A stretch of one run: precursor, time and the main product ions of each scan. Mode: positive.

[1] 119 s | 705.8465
mz	RA
83.021	10.1
284.967	10.1
288.955	11.3
395.865	10.7
456.000	10.7
512.752	19.4
537.996	14.5
602.040	32.5
603.043	11.9
614.776	100.0
615.774	14.2
644.011	67.8
645.017	20.3
705.844	12.8

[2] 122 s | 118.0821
mz	RA
102.094	5.7
118.086	100.0

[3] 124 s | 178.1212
mz	RA
84.962	7.6
91.053	5.4
92.053	5.0
119.046	16.1
125.007	4.2
146.961	6.6
149.008	3.2
155.973	8.0
167.988	10.2
168.023	4.6
172.033	5.0
178.121	100.0

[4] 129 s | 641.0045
mz	RA
186.962	57.1
299.871	54.0
300.102	36.5
334.939	41.3
388.091	38.1
405.813	42.8
444.064	39.7
473.992	38.1
485.572	50.8
527.002	42.8
546.866	44.4
602.027	96.8
622.025	39.7
641.007	100.0

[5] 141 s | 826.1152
mz	RA
188.070	40.0
205.100	35.5
262.869	10.4
324.007	6.8
331.963	10.1
393.970	8.2
441.982	10.1
582.976	8.0
606.948	8.7
621.963	8.0
622.034	100.0
623.043	23.3
723.028	6.8
770.142	8.2

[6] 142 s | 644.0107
mz	RA
249.904	9.5
270.033	9.2
324.900	8.0
351.966	8.0
456.213	8.0
478.175	9.8
532.746	9.5
537.999	8.9
556.100	11.4
569.640	8.9
602.022	15.7
611.370	9.5
641.009	36.0
644.014	100.0

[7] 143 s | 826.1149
mz	RA
146.062	9.7
159.093	3.9
188.071	32.0
205.097	31.6
206.103	10.1
331.954	3.5
395.974	4.1
415.968	3.4
477.992	4.8
540.025	3.4
611.490	3.4
622.028	100.0
623.035	18.6
624.049	4.4

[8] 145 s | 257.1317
mz	RA
86.059	100.0
97.990	4.9
106.039	4.5
117.069	4.5
132.962	5.5
133.082	4.5
138.089	4.7
174.981	6.4
182.081	5.3
212.074	43.7
213.023	4.7
231.064	5.5
234.968	7.0
257.131	28.4

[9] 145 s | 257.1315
mz	RA
86.059	100.0
89.062	7.3
117.944	6.9
128.066	6.3
132.009	5.4
136.041	6.9
151.060	6.5
162.187	6.7
192.963	5.6
204.965	5.0
212.074	34.9
214.071	6.9
239.151	18.6
257.130	31.2

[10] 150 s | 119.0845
mz	RA
79.052	3.1
91.053	42.3
119.085	100.0

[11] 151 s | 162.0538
mz	RA
84.081	9.7
102.086	8.5
121.026	7.6
131.837	12.6
137.056	9.1
140.996	6.3
144.043	24.5
145.062	8.2
162.054	100.0

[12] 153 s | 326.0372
mz	RA
187.114	9.9
233.038	36.2
234.041	9.3
246.044	14.9
260.025	16.2
261.030	19.2
264.003	14.3
266.018	8.1
275.999	8.1
279.027	8.9
279.991	16.1
308.025	20.1
310.026	8.7
326.039	100.0

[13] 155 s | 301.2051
mz	RA
89.059	22.6
90.060	1.3
91.057	1.0
133.086	29.8
134.089	2.1
151.096	2.3
177.110	11.4
195.120	3.3
221.141	3.2
239.148	3.9
283.175	100.0
284.180	9.3
285.178	1.6

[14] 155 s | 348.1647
mz	RA
80.969	6.2
97.028	5.3
138.124	6.9
164.079	5.1
166.120	21.6
196.130	5.7
200.110	5.1
287.030	4.8
294.136	14.8
309.136	5.0
312.145	11.9
330.158	12.3
331.159	5.1
348.167	100.0

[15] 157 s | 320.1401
mz	RA
84.080	7.8
127.093	10.7
157.081	9.4
181.058	9.7
221.217	13.3
261.131	94.1
277.096	8.1
282.151	9.4
283.913	10.1
299.081	7.8
300.206	10.1
304.150	11.0
318.176	18.8
320.139	100.0

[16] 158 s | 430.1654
mz	RA
124.075	35.8
136.076	17.9
164.070	89.9
165.074	13.4
182.080	69.7
183.086	22.5
245.123	15.3
253.118	11.4
270.079	12.4
287.140	38.8
305.148	100.0
306.157	25.1
328.043	12.4
378.214	12.1

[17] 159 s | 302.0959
mz	RA
129.058	10.3
131.083	16.0
132.069	10.0
132.100	9.1
135.059	18.9
137.085	15.1
163.084	12.3
168.047	50.6
194.132	9.7
232.976	9.7
266.122	10.6
283.182	15.4
284.124	14.9
302.097	100.0

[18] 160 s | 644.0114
mz	RA
316.040	10.2
333.058	11.1
339.968	11.1
376.434	10.5
414.042	11.1
562.010	12.7
595.921	12.7
602.022	14.6
634.470	10.2
641.007	29.8
641.062	14.0
641.510	12.7
641.997	10.5
644.010	100.0

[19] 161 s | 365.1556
mz	RA
123.043	3.6
195.129	9.3
196.002	4.2
202.088	3.8
294.063	4.3
299.098	4.0
305.152	9.3
306.145	4.0
310.007	3.8
311.097	5.3
329.206	4.4
339.227	5.1
363.160	100.0
365.155	92.7

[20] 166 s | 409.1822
mz	RA
111.125	3.7
145.067	3.5
150.900	2.9
164.069	3.0
165.079	2.6
198.101	3.1
239.886	3.7
258.098	3.3
269.115	4.0
274.095	3.0
407.143	4.8
407.193	11.2
407.241	5.2
409.183	100.0

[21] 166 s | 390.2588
mz	RA
87.043	1.9
89.059	44.0
133.085	44.2
134.090	3.6
177.112	18.7
221.139	5.7
239.152	1.8
265.163	2.2
283.175	3.1
327.203	3.5
371.228	100.0
372.230	24.3
373.232	5.8
388.255	15.6

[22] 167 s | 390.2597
mz	RA
89.059	37.8
90.062	2.1
133.085	34.3
134.089	2.8
177.113	16.3
178.110	2.0
221.139	3.3
283.175	2.7
327.203	3.3
371.227	100.0
372.232	21.1
373.235	2.9
388.254	17.6
390.264	1.8

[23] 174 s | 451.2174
mz	RA
135.069	1.5
147.113	7.0
166.124	1.5
182.078	1.8
206.020	1.6
207.050	1.6
241.748	2.0
329.136	2.2
363.165	2.1
390.101	1.6
393.210	10.6
394.212	6.4
449.244	1.4
451.214	100.0

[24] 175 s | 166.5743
mz	RA
84.960	95.7
89.059	30.1
124.077	32.3
125.985	31.2
126.092	34.4
132.073	32.3
136.058	81.7
140.095	19.4
142.964	51.6
150.971	20.4
151.098	31.2
158.072	48.4
163.007	39.8
163.066	100.0

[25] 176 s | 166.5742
mz	RA
84.959	100.0
108.080	28.4
122.042	23.5
124.083	94.2
125.985	73.5
145.028	37.3
149.016	37.3
154.061	29.4
156.064	25.5
161.025	40.2
163.067	56.9

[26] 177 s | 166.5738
mz	RA
74.952	20.8
84.960	67.7
102.969	40.6
120.978	25.0
126.089	30.2
134.041	30.2
136.051	30.2
143.998	100.0
149.024	46.9
154.070	29.2
157.006	24.0
158.069	25.0
163.070	54.2
164.069	22.9

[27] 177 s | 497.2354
mz	RA
220.078	1.9
272.026	2.6
279.085	2.1
281.008	2.4
300.121	2.4
332.985	2.0
396.231	2.8
399.131	2.1
424.120	2.0
460.093	2.5
495.032	3.5
495.080	2.9
495.241	34.7
497.236	100.0

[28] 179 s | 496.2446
mz	RA
161.063	2.3
169.101	2.3
242.170	2.3
269.969	2.4
312.985	2.4
354.076	3.5
375.214	2.7
391.201	2.4
397.130	2.4
437.234	48.4
438.238	11.7
459.658	2.5
466.983	3.5
496.245	100.0

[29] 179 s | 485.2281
mz	RA
103.035	6.1
153.129	3.4
196.150	3.3
271.190	5.5
332.044	3.4
350.207	11.5
363.206	4.8
423.226	16.0
424.238	6.4
467.207	5.2
481.263	6.5
482.267	100.0
483.266	55.6
485.232	25.5

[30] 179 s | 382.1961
mz	RA
119.092	5.0
136.074	31.0
137.075	4.7
148.070	9.2
163.910	4.6
164.071	66.5
165.070	6.5
172.950	6.5
182.003	4.4
182.081	100.0
183.081	9.0
254.136	4.6
265.047	4.7
273.183	4.9

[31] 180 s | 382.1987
mz	RA
126.091	15.9
136.075	9.1
138.089	6.9
164.069	63.6
182.080	100.0
183.080	13.0
193.058	6.7
238.101	8.3
245.086	5.9
260.058	6.7
294.003	6.5
300.116	6.1
301.147	6.5
369.011	5.9

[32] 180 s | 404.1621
mz	RA
157.141	5.5
177.013	5.3
241.157	5.1
286.099	19.3
288.153	9.0
300.152	7.4
303.150	5.5
323.967	7.4
344.137	4.7
382.034	7.4
386.150	27.4
387.147	4.6
402.204	6.7
404.162	100.0

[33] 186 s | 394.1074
mz	RA
233.089	9.3
246.046	18.0
279.101	29.7
293.118	11.1
296.099	23.2
297.111	22.9
312.131	20.7
313.139	9.3
314.691	13.6
348.997	10.2
358.006	12.7
376.093	55.4
377.101	14.2
394.104	100.0

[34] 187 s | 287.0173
mz	RA
92.048	17.8
93.053	11.0
108.044	26.0
109.045	4.2
113.060	4.0
132.012	4.1
140.032	4.0
156.010	100.0
157.013	14.1
158.006	8.1
159.008	6.5
174.919	4.3
285.022	24.3
287.017	31.6

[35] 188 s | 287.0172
mz	RA
108.041	11.5
109.046	7.7
130.018	9.2
131.097	7.1
132.013	9.4
156.010	100.0
157.013	13.2
158.012	9.2
174.066	5.9
227.160	5.2
238.042	5.7
265.073	5.2
285.015	11.5
287.014	27.6

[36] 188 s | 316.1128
mz	RA
88.032	16.5
120.081	38.1
121.093	17.5
136.073	51.6
137.083	24.7
150.090	27.8
168.047	100.0
182.064	32.5
203.084	17.0
237.886	19.6
269.110	19.1
283.128	24.7
295.086	18.0
297.174	30.9

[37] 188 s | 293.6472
mz	RA
124.052	31.3
124.898	35.3
151.026	33.3
174.071	27.3
183.074	37.4
196.084	88.9
208.133	32.3
233.068	35.3
234.115	29.3
249.119	100.0
251.077	43.4
257.081	33.3
270.702	31.3
277.092	73.7

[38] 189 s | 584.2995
mz	RA
173.080	4.6
229.059	3.6
249.046	2.6
314.140	2.9
368.323	2.9
375.154	2.8
403.083	2.4
422.070	2.4
482.267	2.5
520.210	2.7
525.287	40.2
526.291	6.9
527.303	4.1
584.298	100.0

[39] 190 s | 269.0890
mz	RA
116.078	5.2
119.090	9.8
135.101	5.9
151.068	4.6
154.122	7.2
165.010	6.2
170.098	5.9
180.124	5.4
192.100	5.7
206.114	8.5
209.114	7.2
235.122	5.9
267.130	5.9
269.091	100.0

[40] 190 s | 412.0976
mz	RA
124.075	2.3
168.064	2.1
231.056	21.2
232.067	5.6
255.111	3.2
265.091	2.0
273.123	5.2
287.080	2.3
314.131	27.4
315.129	8.3
332.141	100.0
333.143	16.8
334.146	2.4
412.099	13.0

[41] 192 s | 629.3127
mz	RA
280.125	3.0
326.084	4.3
332.147	4.9
359.896	3.3
399.200	3.0
405.436	3.4
426.004	3.4
448.474	3.3
486.249	3.3
554.121	3.8
569.315	11.4
619.624	3.1
627.320	100.0
629.319	53.3

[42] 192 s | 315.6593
mz	RA
89.061	82.9
136.074	78.1
137.082	62.2
144.072	52.5
149.072	98.8
168.047	89.1
188.098	62.2
233.071	53.7
249.119	87.8
251.077	79.3
271.131	93.9
272.137	64.6
286.019	45.1
293.141	100.0

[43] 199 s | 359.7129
mz	RA
89.059	100.0
133.085	80.6
144.079	75.3
145.021	13.1
166.090	46.3
177.111	18.3
188.104	53.2
210.120	27.6
232.131	20.9
251.075	12.0
254.141	11.4
315.155	11.1
351.203	51.6
351.705	12.2

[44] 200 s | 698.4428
mz	RA
87.046	5.1
89.059	22.2
133.085	21.0
134.089	5.9
177.111	13.5
219.129	3.0
221.138	6.9
309.193	3.9
679.411	32.3
680.413	13.2
681.418	5.8
696.237	3.6
696.437	100.0
698.437	8.2

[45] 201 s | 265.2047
mz	RA
80.950	4.5
88.080	5.4
97.071	5.6
117.066	4.2
154.117	4.5
171.013	6.2
171.134	4.0
185.064	4.3
207.157	5.3
235.177	22.7
244.178	34.0
246.152	4.0
247.136	6.1
265.204	100.0

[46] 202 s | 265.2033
mz	RA
133.100	5.5
135.116	4.0
159.117	6.5
175.036	4.0
180.077	4.0
183.109	3.9
198.156	25.6
207.159	13.0
209.124	4.1
235.174	36.5
244.144	4.6
244.179	36.6
245.182	4.6
265.204	100.0

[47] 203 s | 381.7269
mz	RA
89.058	100.0
103.038	25.8
133.087	100.0
144.079	34.0
151.068	19.1
163.028	18.2
166.091	44.5
177.111	27.3
198.090	20.1
221.140	23.5
277.098	34.5
359.190	22.0
359.687	17.7
373.212	50.7

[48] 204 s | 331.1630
mz	RA
173.066	9.1
203.066	15.7
217.040	47.4
220.035	12.0
230.046	12.8
231.056	23.1
245.073	14.0
245.112	8.8
288.153	34.9
289.154	12.3
293.074	8.8
302.067	8.8
316.110	19.7
331.165	100.0

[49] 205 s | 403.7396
mz	RA
89.059	100.0
133.088	52.7
144.077	35.8
166.091	91.6
177.112	28.5
188.103	52.7
210.116	32.6
232.133	46.2
251.076	17.2
254.146	17.0
382.018	24.0
384.241	18.8
395.226	69.5
395.728	66.8

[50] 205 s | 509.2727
mz	RA
200.107	7.4
222.034	7.0
299.171	6.2
375.166	6.2
390.094	6.2
393.186	16.1
397.346	6.6
411.247	10.1
411.288	6.2
423.142	8.7
453.091	7.2
459.150	6.2
502.256	7.2
509.272	100.0

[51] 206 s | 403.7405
mz	RA
89.059	57.3
133.087	100.0
144.075	53.5
166.088	57.3
177.111	51.9
188.104	52.7
232.134	37.7
243.152	31.2
249.115	21.9
276.157	23.5
305.159	18.8
384.233	33.1
395.229	57.3
395.746	26.6

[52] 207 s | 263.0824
mz	RA
150.119	1.7
169.074	2.2
198.150	2.7
204.033	10.3
205.031	2.2
206.021	1.9
207.160	2.5
217.076	2.0
235.173	9.0
244.181	15.4
245.074	30.4
246.072	4.0
256.210	1.8
263.084	100.0

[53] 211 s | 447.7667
mz	RA
89.059	77.4
133.085	100.0
163.031	18.9
166.090	70.0
177.112	24.0
188.103	52.0
210.114	46.3
221.133	16.2
247.077	14.2
261.074	11.8
412.280	24.7
439.259	27.0
439.755	38.2
446.257	15.2

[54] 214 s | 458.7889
mz	RA
89.059	69.3
133.087	100.0
134.084	10.7
155.100	15.8
166.089	23.9
177.114	61.0
188.103	16.1
210.128	13.5
221.143	43.6
232.130	29.6
243.154	37.1
415.269	11.4
450.778	11.7
457.240	72.7

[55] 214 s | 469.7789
mz	RA
89.059	100.0
133.084	81.1
144.075	27.5
166.089	38.8
199.128	23.5
210.113	46.9
232.131	34.2
243.151	28.6
254.145	79.0
271.114	24.0
276.151	43.9
450.270	32.7
461.267	49.5
461.759	80.6

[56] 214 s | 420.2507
mz	RA
147.090	10.4
155.132	3.6
166.084	4.5
168.096	6.5
193.097	6.1
194.105	7.8
249.160	21.8
277.157	5.9
293.149	6.9
294.160	20.0
295.161	12.4
296.170	6.0
418.232	22.0
420.251	100.0

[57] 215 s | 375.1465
mz	RA
163.068	2.2
175.030	2.3
203.071	4.1
215.023	4.9
216.066	2.3
231.055	9.2
243.061	7.5
270.066	2.8
332.137	5.4
332.168	2.3
356.171	2.5
357.134	24.4
358.142	2.9
375.145	100.0

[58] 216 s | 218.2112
mz	RA
88.076	3.5
102.093	4.0
103.093	3.5
106.082	5.8
145.067	5.1
156.169	5.4
183.072	4.9
183.175	3.9
191.057	3.7
200.200	3.2
204.938	4.4
218.214	100.0

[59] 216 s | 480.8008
mz	RA
80.054	23.3
89.060	98.1
133.084	70.3
134.092	32.5
144.077	47.2
175.115	16.6
177.110	62.9
188.097	18.1
199.126	26.4
221.138	72.7
243.151	38.6
283.175	19.3
450.285	17.8
479.248	100.0

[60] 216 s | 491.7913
mz	RA
89.059	100.0
133.087	90.1
144.075	23.6
166.090	28.4
177.116	37.7
188.111	26.4
210.117	51.7
254.140	18.5
480.806	28.8
481.298	24.3
483.282	38.4
483.779	38.7
484.289	17.8
491.796	49.0

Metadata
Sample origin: Homo sapiens
MS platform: maXis
Preparation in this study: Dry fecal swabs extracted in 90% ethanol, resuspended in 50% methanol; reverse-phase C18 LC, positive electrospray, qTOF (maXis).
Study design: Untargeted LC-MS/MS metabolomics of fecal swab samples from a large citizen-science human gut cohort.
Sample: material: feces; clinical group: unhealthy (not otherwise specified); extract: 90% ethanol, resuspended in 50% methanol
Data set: AmericanGut3K dataset
Keywords: Fecal
